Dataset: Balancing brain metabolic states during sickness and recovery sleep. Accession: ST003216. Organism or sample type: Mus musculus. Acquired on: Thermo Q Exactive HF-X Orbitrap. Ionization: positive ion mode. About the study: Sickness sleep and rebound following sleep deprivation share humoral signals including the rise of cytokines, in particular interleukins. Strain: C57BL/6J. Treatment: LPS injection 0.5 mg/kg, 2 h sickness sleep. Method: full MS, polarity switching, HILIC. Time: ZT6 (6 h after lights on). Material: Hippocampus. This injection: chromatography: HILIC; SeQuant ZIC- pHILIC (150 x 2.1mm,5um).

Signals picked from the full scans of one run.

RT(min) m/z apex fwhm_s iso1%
16.48 132.1019 2.3e6 21 -
16.48 504.7583 1.7e6 10 -
16.48 718.6783 5.4e5 7 -
16.48 506.7563 4.6e5 10 -
16.48 756.6337 3.9e5 9 -
16.49 466.8025 2.6e6 9 -
16.49 680.7221 8.3e5 8 -
16.49 488.7843 7.4e5 8 -
16.49 468.8002 5.1e5 9 -
16.49 526.7401 4.2e5 10 -
16.49 702.7042 3.8e5 6 -
16.49 894.6421 2.8e5 6 -
16.49 682.7200 2.6e5 9 -
16.51 428.8466 3.7e6 10 2
16.51 642.7662 1.2e6 9 -
16.51 176.9667 4.3e5 9 -
16.51 664.7484 3.6e5 10 -
16.51 176.9650 3.6e5 5 -
16.51 856.6860 3.3e5 8 -
16.53 604.8103 1.6e6 10 -
16.53 818.7299 4.8e5 8 -
16.53 277.0947 4.0e5 27 -
16.55 450.8284 1.0e6 10 -
16.55 780.7739 6.4e5 9 -
16.55 212.0890 2.4e5 10 -
16.57 236.9089 2.4e6 14 -
16.57 626.7923 7.2e5 10 -
16.57 802.7570 3.8e5 9 -
16.57 434.8547 3.6e5 15 -
16.57 610.8184 3.2e5 17 -
16.59 390.8906 3.4e6 21 3
16.59 412.8726 1.8e6 18 -
16.59 566.8546 1.6e6 25 5
16.59 588.8363 1.2e6 20 -
16.61 114.0662 3.6e6 104 -
16.61 124.0968 2.0e6 16 -
16.61 742.8182 1.1e6 28 -
16.61 764.8011 5.6e5 21 -
16.61 212.1194 3.2e5 14 -
16.63 147.0764 2.5e5 148 -
16.64 217.9977 4.3e6 30 -
16.64 171.1128 2.7e6 21 -
16.64 132.1019 2.6e6 19 -
16.64 122.0811 2.6e6 9 -
16.64 193.9755 2.7e5 29 -
16.64 918.7819 2.4e5 33 -
16.66 176.9667 7.1e5 15 -
16.66 176.9517 6.2e5 27 -
16.66 212.0902 3.3e5 9 -
16.66 212.0694 3.3e5 9 -
16.68 135.1015 2.6e6 8 -
16.70 98.9842 1.0e6 21 -
16.70 396.8987 6.7e5 51 -
16.70 220.9350 5.9e5 42 -
16.74 158.9607 2.0e6 19 -
16.74 176.9748 7.1e5 41 -
16.74 176.9670 6.8e5 12 -
16.74 212.0892 3.8e5 21 -
16.74 193.9928 2.8e5 17 -
16.76 152.1281 1.4e6 17 -
16.76 176.9896 7.0e5 9 -
16.76 572.8625 6.3e5 59 -
16.76 446.1189 3.5e5 383 -
16.76 352.9219 2.9e5 24 -
16.76 194.0023 2.8e5 35 -
16.76 352.9450 2.7e5 30 -
16.78 550.8806 2.5e6 136 -
16.78 220.1820 3.2e5 178 -
16.78 748.8279 3.0e5 39 -
16.81 135.1015 2.7e6 6 -
16.83 104.0706 4.4e6 23 -
16.83 86.0600 1.2e6 32 -
16.83 178.9754 1.1e6 159 -
16.85 212.1022 3.7e5 6 -
16.87 374.9167 4.3e6 148 -
16.87 176.9667 5.8e5 10 -
16.87 193.9926 2.5e5 16 -
16.91 176.9908 6.6e5 16 -
16.93 212.0894 3.7e5 12 -
16.94 135.1015 2.6e6 7 -
16.96 132.1019 2.2e6 8 -
16.96 352.9473 3.1e5 52 -
16.98 574.8261 3.1e5 161 -
17.00 98.9841 1.1e6 28 -
17.02 726.8460 9.1e5 143 -
17.04 194.0845 4.5e6 54 -
17.04 217.9977 4.2e6 39 -
17.04 132.1019 2.4e6 6 -
17.04 199.9872 1.2e6 36 -
17.04 176.9771 3.5e5 35 -
17.06 135.1015 2.9e6 12 -
17.10 136.0618 1.4e6 11 -
17.10 280.9935 8.3e5 163 -
17.10 212.0891 4.6e5 15 -
17.10 352.9227 3.2e5 26 -
17.11 122.0811 2.8e6 35 -
17.11 176.9668 7.4e5 24 -
17.13 171.1128 2.7e6 46 -
17.15 104.0706 4.4e6 36 -
17.15 132.1019 2.4e6 8 -
17.17 902.8097 3.8e5 92 -
17.21 124.0968 2.1e6 39 -
17.21 86.0600 1.2e6 51 -
17.21 176.9666 7.3e5 45 -
17.21 212.0894 4.6e5 21 -
17.21 193.9927 3.0e5 26 -
17.23 176.9909 6.7e5 5 -
17.25 132.1019 2.4e6 3 -
17.28 199.9872 1.2e6 45 -
17.30 132.1019 2.2e6 5 -
17.34 98.9841 1.2e6 12 -
17.34 193.9931 2.5e5 26 -
17.36 118.0862 5.4e6 10 -
17.36 354.9390 1.1e6 145 -
17.36 127.0753 4.9e5 177 -
17.36 352.9244 3.9e5 11 -
17.38 212.1213 3.0e5 66 -
17.41 132.1019 2.2e6 11 -
17.47 194.0845 4.1e6 12 -
17.47 122.0811 2.2e6 7 -
17.47 176.9520 6.6e5 33 -
17.49 124.0869 8.7e5 15 -
17.49 308.0908 7.1e5 151 -
17.51 88.2331 3.3e5 147 -
17.53 353.9381 1.1e6 145 -
17.53 212.0894 4.3e5 27 -
17.53 352.9220 4.0e5 30 -
17.53 193.9927 2.8e5 35 -
17.53 352.8826 2.6e5 113 -
17.55 98.9841 1.1e6 18 -
17.55 176.9896 5.8e5 15 -
17.56 124.0968 2.1e6 7 -
17.58 132.1019 2.3e6 8 -
17.58 176.9675 7.9e5 33 -
17.58 352.9475 3.6e5 55 -
17.58 415.9307 2.9e5 149 -
17.60 217.9977 4.1e6 11 -
17.60 135.1015 3.0e6 18 -
17.60 122.0811 2.6e6 10 -
17.62 136.0618 1.5e6 30 -
17.66 212.0897 3.8e5 20 -
17.66 726.8311 2.5e5 27 -
17.71 124.0968 2.0e6 9 -
17.81 352.9227 3.6e5 18 -
17.83 135.1015 2.7e6 10 -
17.83 124.0968 2.0e6 7 -
17.83 213.0947 3.8e5 154 -
17.85 98.9842 1.2e6 11 -
17.87 352.9227 3.7e5 35 -
17.88 104.0706 4.6e6 37 -
17.88 217.9977 4.2e6 63 -
17.88 171.1128 3.2e6 91 -
17.88 176.9667 8.0e5 32 -
17.88 212.0998 4.8e5 38 -
17.90 194.0845 4.9e6 35 8
17.90 124.0869 8.6e5 72 -
17.94 132.1019 2.5e6 30 -
17.96 122.0811 2.7e6 32 -
17.96 212.0893 4.9e5 27 -
18.00 195.0011 4.0e5 103 -
18.03 135.1015 2.8e6 11 -
18.03 124.0968 2.1e6 15 -
18.03 86.0600 1.2e6 23 -
18.05 176.9508 3.8e5 14 -
18.07 130.0499 2.3e6 105 -
18.07 212.0902 3.7e5 15 -
18.07 352.9230 3.6e5 50 -
18.09 193.9931 2.5e5 21 -
18.13 352.9467 3.9e5 29 -
18.15 728.8063 5.4e5 117 -
18.17 98.9842 1.1e6 18 -
18.17 374.9046 4.5e5 145 -
18.20 114.0662 3.4e6 27 -
18.22 193.9929 3.1e5 15 -
18.26 122.0812 2.3e6 8 -
18.28 136.0618 1.4e6 57 -
18.28 119.0855 3.5e5 232 -
18.30 130.0499 2.3e6 14 -
18.30 536.8844 4.2e5 133 -
18.32 199.9871 1.2e6 71 -
18.33 176.9676 7.6e5 6 -
18.33 212.0895 5.7e5 27 -
18.33 352.9246 4.0e5 15 -
18.33 212.0707 3.8e5 114 -
18.33 193.9934 2.7e5 11 -
18.35 135.1015 2.9e6 24 -
18.35 132.1019 2.2e6 17 -
18.35 176.9668 6.1e5 34 -
18.35 212.0893 4.3e5 18 -
18.35 214.0991 4.0e5 160 -
18.35 193.9928 2.5e5 19 -
18.37 213.0921 2.5e5 46 -
18.39 98.9842 1.1e6 8 -
18.43 194.0845 4.7e6 14 -
18.43 122.0811 2.5e6 14 -
18.49 98.9841 1.1e6 5 -
18.49 212.1199 3.9e5 145 -
18.50 135.1015 2.7e6 7 -
18.50 726.8307 2.7e5 68 -
18.52 157.1223 5.9e5 250 -
18.54 213.0983 4.4e6 167 -
18.54 114.0662 3.6e6 27 -
18.56 132.1019 2.1e6 10 -
18.58 98.9841 1.2e6 7 -
18.58 196.0020 4.5e5 165 -
18.60 176.9507 3.9e5 24 -
18.62 129.1273 3.1e5 207 -
18.62 904.7842 3.0e5 19 -
18.64 158.9607 2.8e6 133 -
18.64 132.1019 1.9e6 5 -
18.64 143.1067 1.5e6 282 -
18.64 185.1536 3.4e5 155 -
18.65 130.0499 3.1e6 29 -
18.65 124.0968 2.2e6 209 -
18.65 98.9841 1.2e6 8 -
18.65 115.0753 1.0e6 196 -
18.67 880.8262 8.5e5 139 -
18.69 550.8681 8.6e5 141 -
18.69 728.8225 6.1e5 63 -
18.69 352.9476 3.3e5 42 -
18.69 194.0030 2.8e5 38 -
18.71 257.9775 3.9e5 159 -
18.73 704.8624 2.4e6 140 -
18.73 552.8443 1.6e6 139 -
18.75 235.9663 1.6e6 103 -
18.75 176.0555 1.4e6 38 -
18.75 369.9614 1.0e6 149 -
18.75 176.9906 6.0e5 23 -
18.75 393.9196 4.5e5 73 -
18.75 352.9245 3.4e5 23 -
18.75 392.9146 2.7e5 135 -
18.77 177.9745 9.2e5 158 -
18.79 214.0907 2.6e6 166 -
18.79 86.0600 1.2e6 17 -
18.79 176.9892 4.8e5 7 -
18.80 104.0705 4.2e6 29 -
18.80 217.9977 3.8e6 16 -
18.80 904.7712 4.0e5 121 -
18.82 135.1015 2.9e6 12 -
18.86 199.1692 9.9e5 282 15
18.86 129.0910 9.6e5 213 -
18.86 176.9757 6.8e5 43 -
18.86 113.0597 3.4e5 96 -
18.88 101.0597 7.6e5 206 -
18.88 212.1214 2.9e5 39 -
18.90 552.8567 1.5e6 88 -
18.90 411.9174 4.0e5 141 -
18.90 217.1797 2.8e5 52 -
18.90 126.0549 2.7e5 98 -
18.90 239.9669 2.6e5 73 -
18.90 195.1015 2.5e5 136 -
18.92 104.0705 4.0e6 9 -
18.92 239.1389 2.9e6 205 -
18.92 376.8928 1.1e6 100 -
18.92 259.9662 7.0e5 115 -
18.94 394.8910 7.7e5 153 -
18.95 176.9777 2.6e5 17 -
18.97 176.9671 4.6e5 28 -
18.97 176.9508 2.5e5 10 -
18.97 574.8387 2.4e5 90 -
18.99 171.1379 5.2e5 265 -
19.01 212.0983 8.3e5 7 -
19.03 148.0604 3.9e5 127 -
19.05 194.0845 4.3e6 19 -
19.05 158.0448 3.4e5 54 -
19.07 134.0447 5.5e5 61 -
19.07 212.0897 4.2e5 33 -
19.09 130.0499 3.6e6 27 -
19.09 119.0395 4.6e5 26 -
19.09 123.0403 4.5e5 151 -
19.09 398.8746 3.1e5 25 -
19.11 136.0618 1.5e6 111 -
19.12 176.0554 1.7e6 26 -
19.12 253.9643 3.4e5 33 -
19.16 143.0396 4.3e5 63 -
19.16 396.8986 4.1e5 20 -
19.18 223.0635 9.7e5 14 -
19.18 220.9350 7.2e5 19 -
19.18 276.9303 5.6e5 21 -
19.18 416.8729 2.9e5 22 -
19.20 236.9378 4.0e5 92 -
19.20 212.1011 3.3e5 16 -
19.20 271.9748 3.0e5 27 -
19.22 104.0706 4.2e6 53 -
19.22 122.0811 2.5e6 38 -
19.22 234.1851 7.7e5 11 18
19.22 254.9483 5.9e5 111 -
19.22 212.1192 2.6e5 32 -
19.24 132.1019 3.0e6 43 -
19.24 236.9089 2.8e5 22 -
19.26 91.0542 1.1e6 364 -
19.26 161.0961 7.9e5 16 13
19.26 391.2838 6.2e5 24 21
19.26 201.1484 4.0e5 13 -
19.26 220.1331 3.6e5 13 -
19.28 327.2526 4.0e6 10 20
19.28 488.3941 3.6e6 11 31
19.28 135.1015 2.9e6 27 -
19.30 355.2839 5.1e6 10 19
19.30 663.4531 1.8e6 8 46
19.30 228.1958 1.2e6 13 14
19.30 419.3150 5.2e5 11 29
19.30 680.4797 4.6e5 9 45
19.30 275.1751 4.3e5 10 20
19.30 310.3101 3.9e5 10 -
19.30 447.3464 3.1e5 11 34
19.30 321.3149 2.8e5 9 -
19.30 198.1853 2.7e5 11 -
19.31 544.4567 4.6e6 10 33
19.31 247.1803 1.4e6 10 13
19.31 233.1899 1.3e6 9 16
19.31 224.2008 7.2e5 11 16
19.31 228.2321 4.8e5 10 17
19.31 282.2788 3.4e5 10 -
19.33 572.4879 1.0e6 11 36
19.33 172.1695 3.1e5 14 -
19.33 256.2632 2.7e5 10 -
19.33 186.1852 2.5e5 9 -
19.35 647.4581 1.5e6 11 49
19.35 383.3151 1.1e6 13 22
19.35 250.1800 5.6e5 13 -
19.35 191.0855 5.1e5 11 -
19.35 249.1959 4.1e5 10 -
19.35 200.2008 3.8e5 9 -
19.35 219.0473 3.7e5 8 -
19.35 284.2945 3.6e5 16 -
19.35 222.1852 2.7e5 11 -
19.37 236.0739 3.7e5 8 -
19.37 268.0141 3.0e5 10 -
19.37 205.1587 2.5e5 14 -
19.39 250.9876 1.0e6 9 -
19.39 122.0964 4.8e5 16 -
19.39 311.1639 2.6e5 11 -
19.41 144.9821 2.6e6 105 -
19.43 146.9803 1.1e6 93 -
19.47 195.1128 4.0e5 13 -
19.52 194.0846 2.1e6 6 -
19.56 128.1070 5.0e6 23 -
19.72 135.1015 3.0e6 110 -
19.72 194.0845 2.2e6 11 -
19.83 128.1070 4.3e6 13 -
19.83 124.0870 3.1e6 33 -
19.85 202.1801 4.6e5 61 -
19.89 902.8163 1.2e6 36 70
19.97 876.8008 3.5e5 38 -
19.98 128.1070 4.3e6 9 -
20.02 124.0870 3.8e6 12 -
20.10 124.0870 4.0e6 5 -
20.27 98.0712 2.6e5 5 -
20.31 194.0845 1.5e6 10 -
20.50 85.0760 6.9e5 5 -
20.50 98.0712 5.6e5 5 -
20.50 110.0712 3.6e5 6 -
20.56 239.1388 3.4e6 38 -
20.60 85.0760 1.1e6 5 -
20.64 239.1388 3.9e6 5 -
20.83 239.1388 4.0e6 11 -
20.83 217.1069 2.5e6 76 -
20.87 114.0662 4.2e6 154 -
20.92 85.0760 5.0e5 5 -
20.98 194.0845 1.3e6 22 -
21.08 83.0603 1.4e6 63 4
21.10 239.1388 4.4e6 16 -
21.10 85.0760 1.8e6 3 -
21.10 98.0712 9.0e5 5 -
21.10 112.0869 8.7e5 6 -
21.10 110.0712 6.5e5 5 -
21.10 99.0552 5.6e5 5 -
21.10 97.0760 5.1e5 5 -
21.10 122.0712 4.7e5 5 -
21.10 84.0556 3.6e5 5 -
21.10 140.0818 3.4e5 7 -
21.15 125.0709 3.3e6 47 -
21.21 135.1015 3.0e6 246 -
21.38 85.0760 1.4e6 7 -
21.38 76.0392 3.6e5 9 -
21.42 110.0712 3.6e5 8 -
21.44 112.0868 4.6e5 7 -
21.46 194.0845 1.4e6 29 -
21.50 239.1388 4.6e6 24 -
21.50 124.0969 1.2e6 6 -
21.56 85.0760 1.3e6 5 -
21.56 110.0712 3.6e5 5 -
21.56 103.0866 2.4e5 3 -
21.59 194.0845 1.6e6 14 -
21.63 114.0662 3.7e6 41 -
21.65 85.0760 9.7e5 5 -
21.77 217.1069 2.4e6 76 -
21.80 85.0760 1.4e6 3 -
21.80 98.0713 5.8e5 6 -
21.80 112.0869 5.1e5 5 -
21.80 110.0712 3.7e5 5 -
21.86 104.0705 2.4e6 15 -
22.00 85.0760 2.3e6 5 -
22.00 103.0865 6.4e5 11 -
22.00 110.0712 4.8e5 6 -
22.00 84.0556 4.6e5 5 -
22.00 76.0392 2.7e5 11 -
22.03 194.0845 2.0e6 17 -
22.03 124.0969 1.5e6 8 -
